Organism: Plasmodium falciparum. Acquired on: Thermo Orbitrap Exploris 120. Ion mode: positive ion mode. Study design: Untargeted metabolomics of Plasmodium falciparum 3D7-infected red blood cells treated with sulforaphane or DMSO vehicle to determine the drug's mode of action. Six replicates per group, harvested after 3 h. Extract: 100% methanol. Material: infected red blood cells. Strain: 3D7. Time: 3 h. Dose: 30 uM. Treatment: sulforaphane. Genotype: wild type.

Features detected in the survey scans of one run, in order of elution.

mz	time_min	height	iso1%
644.408	2.63	1.7e6	-
645.710	2.63	1.7e6	-
724.528	2.63	1.6e6	-
715.229	2.63	1.5e6	-
636.848	2.63	1.5e6	-
741.592	2.63	1.5e6	-
822.601	2.63	1.3e6	-
796.498	2.63	1.3e6	-
632.492	2.63	1.1e6	-
758.525	2.63	1.1e6	-
670.645	2.63	1.0e6	-
749.248	2.65	1.9e6	-
758.100	2.65	1.9e6	-
618.792	2.65	1.7e6	-
671.523	2.65	1.6e6	-
689.636	2.65	1.5e6	-
785.491	2.65	1.4e6	-
744.356	2.65	1.4e6	-
729.568	2.65	1.4e6	-
818.511	2.65	1.2e6	-
832.377	2.65	1.0e6	-
748.526	2.65	1.0e6	-
618.893	2.66	2.2e6	-
652.321	2.66	2.2e6	-
754.363	2.66	2.1e6	-
698.039	2.66	1.7e6	-
702.744	2.66	1.3e6	-
641.851	2.66	1.2e6	-
719.674	2.66	1.1e6	196
622.061	2.66	1.1e6	-
711.648	2.66	1.1e6	-
700.777	2.66	9.7e5	-
623.195	2.68	2.0e6	-
609.987	2.68	1.7e6	-
627.999	2.68	1.6e6	-
824.139	2.68	1.6e6	-
631.733	2.68	1.5e6	-
796.748	2.68	1.4e6	-
901.560	2.68	1.1e6	-
800.617	2.68	9.5e5	-
627.064	2.68	8.9e5	-
702.442	2.69	2.1e6	-
671.314	2.69	1.8e6	-
754.140	2.69	1.8e6	-
626.953	2.69	1.8e6	-
636.804	2.69	1.8e6	-
636.625	2.69	1.4e6	-
759.143	2.69	1.3e6	-
622.172	2.69	8.7e5	-
662.719	2.71	2.2e6	-
705.446	2.71	2.1e6	-
631.845	2.71	2.0e6	-
666.422	2.71	2.0e6	-
698.340	2.71	1.7e6	-
619.093	2.71	1.7e6	-
707.146	2.71	1.6e6	-
652.504	2.71	1.6e6	-
734.795	2.71	1.5e6	-
729.458	2.71	1.4e6	-
725.012	2.71	1.4e6	-
757.975	2.71	1.4e6	-
746.969	2.71	1.4e6	-
802.126	2.71	1.4e6	-
614.590	2.71	1.4e6	-
675.426	2.71	1.3e6	-
631.622	2.71	1.3e6	-
774.736	2.71	1.3e6	-
714.783	2.71	1.2e6	142
708.545	2.71	1.2e6	-
768.926	2.71	1.2e6	-
703.068	2.71	1.1e6	-
796.873	2.71	1.1e6	-
768.858	2.71	8.9e5	-
769.485	2.71	7.8e5	-
628.216	2.72	2.1e6	-
641.628	2.72	2.1e6	-
667.120	2.72	2.0e6	119
700.553	2.72	2.0e6	-
644.499	2.72	1.9e6	-
694.038	2.72	1.9e6	-
680.329	2.72	1.9e6	-
624.487	2.72	1.7e6	-
620.393	2.72	1.5e6	-
780.239	2.72	1.5e6	-
707.247	2.72	1.4e6	-
628.307	2.72	1.4e6	-
660.599	2.72	1.4e6	-
798.601	2.72	1.3e6	-
695.884	2.72	1.2e6	-
648.593	2.72	1.1e6	-
779.990	2.72	1.1e6	-
758.101	2.74	2.2e6	-
752.597	2.74	2.1e6	-
710.002	2.74	2.1e6	118
661.419	2.74	2.0e6	-
668.240	2.74	1.9e6	-
702.543	2.74	1.9e6	-
667.723	2.74	1.9e6	-
700.107	2.74	1.9e6	143
768.982	2.74	1.7e6	-
636.848	2.74	1.7e6	-
714.894	2.74	1.6e6	-
734.684	2.74	1.6e6	-
689.735	2.74	1.1e6	-
851.532	2.74	1.1e6	-
793.557	2.74	8.9e5	-
729.792	2.75	1.9e6	-
612.389	2.75	1.8e6	-
749.360	2.75	1.7e6	-
685.989	2.75	1.7e6	-
763.729	2.75	1.7e6	-
807.629	2.75	1.5e6	-
720.121	2.75	1.4e6	-
758.224	2.75	1.2e6	-
636.202	2.75	7.5e5	-
618.993	2.77	2.1e6	-
729.568	2.77	1.7e6	102
641.406	2.77	1.6e6	141
656.324	2.77	1.3e6	-
720.232	2.77	1.3e6	-
835.147	2.77	1.1e6	-
813.258	2.77	1.0e6	-
704.998	2.78	1.9e6	-
739.465	2.78	1.7e6	-
829.769	2.78	1.2e6	-
623.094	2.78	1.1e6	-
665.865	2.80	2.1e6	-
651.523	2.80	1.9e6	-
631.900	2.80	1.9e6	-
661.530	2.80	1.5e6	-
706.945	2.80	1.4e6	-
724.678	2.80	1.3e6	-
791.244	2.80	1.2e6	-
824.014	2.80	1.1e6	-
813.134	2.80	7.7e5	-
689.560	2.81	2.2e6	-
644.226	2.81	1.9e6	-
796.623	2.81	1.8e6	-
792.553	2.81	1.7e6	-
652.595	2.81	1.7e6	-
725.080	2.81	1.6e6	-
774.485	2.81	1.6e6	-
640.223	2.81	1.5e6	-
702.563	2.81	1.1e6	-
769.358	2.81	1.1e6	-
724.789	2.83	2.2e6	-
710.226	2.83	2.1e6	-
698.139	2.83	2.0e6	-
715.750	2.83	9.9e5	-
749.136	2.83	9.6e5	-
89.955	2.83	6.5e5	-
693.537	2.84	2.1e6	-
646.743	2.84	2.0e6	-
664.510	2.84	1.7e6	-
624.395	2.84	1.7e6	-
717.591	2.84	1.2e6	-
790.994	2.84	9.2e5	-
768.704	2.84	8.7e5	-
651.635	2.86	2.1e6	-
689.234	2.86	1.9e6	-
711.449	2.86	1.7e6	-
711.548	2.86	1.6e6	-
361.331	2.86	8.5e5	-
662.571	2.86	8.1e5	-
676.527	2.87	1.6e6	-
660.326	2.87	1.6e6	-
632.309	2.87	1.3e6	-
628.307	2.87	1.2e6	-
668.514	2.87	1.0e6	-
794.607	2.87	8.6e5	-
636.221	2.89	2.0e6	-
90.067	2.89	9.4e5	-
706.593	2.89	8.8e5	-
87.512	2.90	2.2e6	-
623.395	2.90	2.1e6	-
640.588	2.90	1.9e6	-
670.757	2.90	1.9e6	-
291.253	2.90	1.4e6	-
760.526	2.90	1.3e6	-
713.949	2.90	1.2e6	-
632.219	2.90	1.1e6	-
793.557	2.90	1.0e6	-
640.315	2.92	2.0e6	-
672.425	2.92	1.9e6	-
764.034	2.92	1.5e6	-
646.632	2.92	1.3e6	-
758.921	2.92	1.2e6	-
652.230	2.93	1.6e6	-
807.629	2.93	1.4e6	-
686.432	2.93	1.3e6	-
644.408	2.93	1.3e6	-
627.497	2.93	1.2e6	-
685.333	2.93	1.2e6	-
631.733	2.93	9.3e5	-
802.000	2.93	9.0e5	-
672.332	2.93	7.9e5	-
347.316	2.93	7.2e5	-
788.495	2.93	6.7e5	-
754.475	2.93	6.3e5	-
680.334	2.95	1.3e6	-
744.245	2.95	1.2e6	-
656.506	2.95	1.2e6	-
759.033	2.95	9.6e5	-
332.280	2.95	9.2e5	-
710.448	2.95	8.8e5	-
764.605	2.96	1.8e6	-
729.904	2.96	1.1e6	-
632.491	2.96	1.1e6	-
676.609	2.96	9.9e5	-
709.891	2.96	8.7e5	-
645.709	2.96	8.7e5	-
685.877	2.96	8.1e5	-
664.147	2.96	7.6e5	-
762.529	2.96	6.1e5	-
734.527	2.96	5.7e5	-
786.553	2.96	5.3e5	-
648.228	2.98	1.5e6	-
676.205	2.98	1.5e6	72
648.137	2.98	1.4e6	-
628.398	2.98	1.3e6	-
661.560	2.98	6.5e5	-
724.901	3.00	1.4e6	-
719.576	3.00	9.4e5	-
761.552	3.01	1.0e6	-
694.139	3.01	6.7e5	-
639.575	3.01	6.3e5	-
769.038	3.01	6.0e5	-
668.331	3.03	1.1e6	-
678.507	3.03	6.2e5	-
78.176	3.04	1.7e6	-
729.591	3.04	1.3e6	-
640.805	3.04	1.2e6	-
82.953	3.04	1.1e6	-
748.529	3.04	9.7e5	-
685.989	3.04	8.3e5	-
663.454	3.04	5.1e5	-
645.208	3.06	2.0e6	-
690.769	3.06	1.3e6	-
690.563	3.06	9.3e5	-
78.287	3.06	6.5e5	-
308.280	3.07	1.9e6	-
702.643	3.07	1.4e6	-
661.307	3.07	1.3e6	-
734.796	3.07	9.6e5	-
815.635	3.07	9.3e5	-
796.748	3.07	8.2e5	-
702.844	3.09	1.2e6	-
654.515	3.09	9.0e5	-
751.548	3.09	8.3e5	-
632.305	3.09	7.7e5	-
704.999	3.09	6.8e5	-
636.304	3.09	6.6e5	-
739.354	3.09	6.4e5	-
789.669	3.09	4.4e5	-
652.321	3.10	1.2e6	-
656.233	3.10	1.0e6	-
651.634	3.10	7.9e5	-
268.212	3.10	6.1e5	-
326.254	3.10	5.4e5	-
719.786	3.13	1.2e6	-
680.763	3.13	9.3e5	-
614.390	3.15	9.3e5	-
632.201	3.15	8.9e5	-
766.575	3.15	6.4e5	-
680.874	3.16	1.5e6	-
777.562	3.16	1.1e6	-
667.623	3.16	8.5e5	-
734.527	3.16	7.5e5	-
758.525	3.16	6.1e5	-
761.518	3.16	5.7e5	-
81.731	3.18	2.2e6	-
654.415	3.18	1.0e6	-
734.685	3.18	9.6e5	-
651.300	3.18	9.4e5	-
757.974	3.18	6.8e5	-
672.333	3.18	6.0e5	-
732.589	3.18	5.5e5	-
391.284	3.18	5.5e5	-
814.557	3.18	4.4e5	-
649.711	3.19	1.8e6	-
151.096	3.19	1.6e6	-
466.329	3.19	1.2e6	-
707.146	3.19	9.7e5	-
645.509	3.19	7.9e5	-
424.342	3.19	7.7e5	-
728.559	3.19	6.9e5	-
720.053	3.19	4.4e5	-
86.179	3.19	4.1e5	-
522.356	3.21	1.6e6	-
309.227	3.21	1.6e6	-
648.592	3.21	1.3e6	-
401.346	3.21	1.0e6	-
706.593	3.21	9.8e5	-
685.545	3.21	8.1e5	107
640.496	3.21	7.1e5	-
89.060	3.21	6.0e5	-
662.572	3.21	5.1e5	-
605.550	3.21	5.1e5	-
795.610	3.21	3.6e5	-
648.500	3.22	1.2e6	-
739.576	3.22	1.0e6	-
295.212	3.22	7.9e5	-
636.603	3.22	7.9e5	-
133.086	3.22	7.3e5	-
497.343	3.22	6.8e5	-
761.542	3.24	1.4e6	-
632.128	3.24	1.3e6	-
632.100	3.24	1.1e6	-
660.417	3.24	8.8e5	-
739.352	3.24	6.5e5	-
658.541	3.24	5.8e5	-
227.172	3.24	3.4e5	-
671.523	3.25	1.0e6	-
225.189	3.25	8.9e5	-
788.567	3.25	8.4e5	-
711.247	3.25	8.3e5	-
254.102	3.25	8.0e5	-
680.651	3.25	6.0e5	-
661.559	3.25	5.2e5	-
272.259	3.25	4.7e5	-
618.792	3.27	1.6e6	-
705.222	3.27	6.2e5	-
628.307	3.28	9.5e5	-
632.401	3.28	8.8e5	-
482.361	3.28	8.1e5	-
707.045	3.28	7.2e5	-
214.180	3.28	7.0e5	-
508.376	3.28	5.7e5	-
402.268	3.28	5.2e5	-
81.842	3.28	3.5e5	-
649.611	3.30	1.4e6	-
672.025	3.30	9.0e5	-
644.681	3.30	6.8e5	-
636.307	3.30	6.1e5	-
452.313	3.30	3.6e5	-
190.148	3.30	3.3e5	-
660.508	3.31	9.4e5	-
649.510	3.31	9.3e5	-
700.330	3.31	8.2e5	-
839.632	3.31	5.3e5	-
734.612	3.31	4.7e5	-
724.788	3.33	8.4e5	-
760.489	3.33	5.0e5	-
383.218	3.33	4.4e5	-
760.526	3.34	1.5e6	65
480.345	3.34	1.3e6	-
333.145	3.34	1.1e6	-
301.118	3.34	7.0e5	-
432.280	3.34	6.5e5	-
667.522	3.34	6.2e5	-
454.293	3.34	4.8e5	-
84.845	3.34	4.0e5	-
75.613	3.36	1.5e6	-
343.296	3.36	5.5e5	-
704.559	3.36	3.7e5	-
732.610	3.37	1.7e6	-
702.443	3.37	1.3e6	-
212.164	3.37	9.4e5	-
640.406	3.37	8.7e5	-
648.501	3.37	6.7e5	-
667.623	3.37	6.5e5	-
592.345	3.37	6.1e5	-
684.731	3.37	5.8e5	-
758.626	3.37	5.0e5	-
663.319	3.37	5.0e5	-
701.494	3.37	4.9e5	-
256.175	3.39	1.8e6	-
475.326	3.39	1.4e6	-
193.143	3.39	1.3e6	-
315.134	3.39	1.2e6	-
239.139	3.39	1.2e6	-
223.154	3.39	1.2e6	-
664.329	3.39	1.2e6	-
526.373	3.39	1.1e6	-
645.107	3.39	1.1e6	-
283.175	3.39	1.1e6	-
244.118	3.39	1.0e6	-
760.513	3.39	8.6e5	-
641.107	3.39	7.4e5	-
387.036	3.39	7.2e5	-
196.097	3.39	6.5e5	-
693.526	3.39	6.1e5	-
624.305	3.39	4.9e5	-
656.234	3.39	4.2e5	-
371.265	3.40	2.1e6	-
395.215	3.40	2.1e6	-
256.639	3.40	1.5e6	-
227.677	3.40	1.3e6	-
456.245	3.40	1.0e6	-
180.031	3.40	8.6e5	-
258.097	3.40	7.9e5	-
375.155	3.40	7.7e5	-
231.170	3.40	7.1e5	-
383.296	3.40	6.1e5	-
341.764	3.40	4.6e5	-
259.165	3.42	8.4e5	-
790.537	3.42	3.8e5	-
179.039	3.43	6.7e5	-
418.291	3.43	6.5e5	-
539.417	3.43	5.7e5	-
